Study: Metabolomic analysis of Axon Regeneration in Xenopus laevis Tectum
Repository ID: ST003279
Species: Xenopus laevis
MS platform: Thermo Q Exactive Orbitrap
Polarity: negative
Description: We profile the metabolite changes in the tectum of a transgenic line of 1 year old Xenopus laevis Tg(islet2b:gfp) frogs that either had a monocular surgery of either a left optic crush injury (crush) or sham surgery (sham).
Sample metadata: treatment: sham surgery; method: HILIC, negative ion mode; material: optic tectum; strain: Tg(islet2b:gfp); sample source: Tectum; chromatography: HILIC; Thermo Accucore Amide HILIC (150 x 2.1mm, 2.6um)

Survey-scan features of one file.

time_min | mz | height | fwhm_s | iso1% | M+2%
4.91 | 210.1075 | 4.5e4 | 8 | - | -
4.93 | 143.0341 | 9.5e4 | 21 | - | -
4.95 | 156.0558 | 1.4e5 | 8 | - | -
4.95 | 441.6817 | 1.3e5 | 19 | - | -
4.95 | 297.8694 | 6.8e4 | 10 | - | -
4.95 | 195.8175 | 5.6e4 | 10 | - | -
4.97 | 90.9791 | 2.7e5 | 12 | - | -
4.97 | 91.0269 | 2.6e5 | 5 | - | -
4.97 | 119.9928 | 5.5e4 | 26 | - | -
5.00 | 91.0253 | 2.5e5 | 9 | - | -
5.00 | 91.0721 | 9.9e4 | 13 | - | -
5.00 | 138.0116 | 9.6e4 | 29 | - | -
5.00 | 91.0414 | 7.9e4 | 16 | - | -
5.04 | 90.9908 | 2.1e5 | 15 | - | -
5.04 | 443.6788 | 8.4e4 | 14 | - | -
5.04 | 467.7159 | 8.0e4 | 6 | - | -
5.04 | 91.4906 | 6.0e4 | 18 | - | -
5.05 | 499.7235 | 2.5e5 | 22 | - | -
5.05 | 138.8592 | 2.4e5 | 7 | - | -
5.05 | 161.8491 | 2.3e5 | 4 | - | -
5.05 | 177.8442 | 2.3e5 | 9 | - | -
5.05 | 204.9437 | 2.0e5 | 20 | - | -
5.05 | 258.0468 | 1.8e5 | 6 | - | -
5.05 | 102.9557 | 1.7e5 | 25 | - | -
5.05 | 260.1407 | 1.6e5 | 4 | - | -
5.05 | 155.8734 | 1.5e5 | 21 | - | -
5.05 | 211.8306 | 1.5e5 | 3 | - | -
5.05 | 179.8407 | 1.1e5 | 9 | - | -
5.05 | 209.0614 | 8.7e4 | 9 | - | -
5.05 | 253.8269 | 8.3e4 | 10 | - | -
5.07 | 189.8576 | 1.3e5 | 24 | - | -
5.07 | 789.5247 | 8.2e4 | 7 | - | -
5.07 | 87.7227 | 8.0e4 | 14 | - | -
5.07 | 245.9474 | 5.6e4 | 15 | - | -
5.09 | 87.7253 | 1.1e5 | 8 | - | -
5.09 | 789.5080 | 7.7e4 | 10 | - | -
5.11 | 789.5393 | 8.1e4 | 10 | - | -
5.11 | 87.7236 | 7.4e4 | 18 | - | -
5.11 | 175.0605 | 4.9e4 | 15 | - | -
5.11 | 164.0710 | 2.8e4 | 12 | - | -
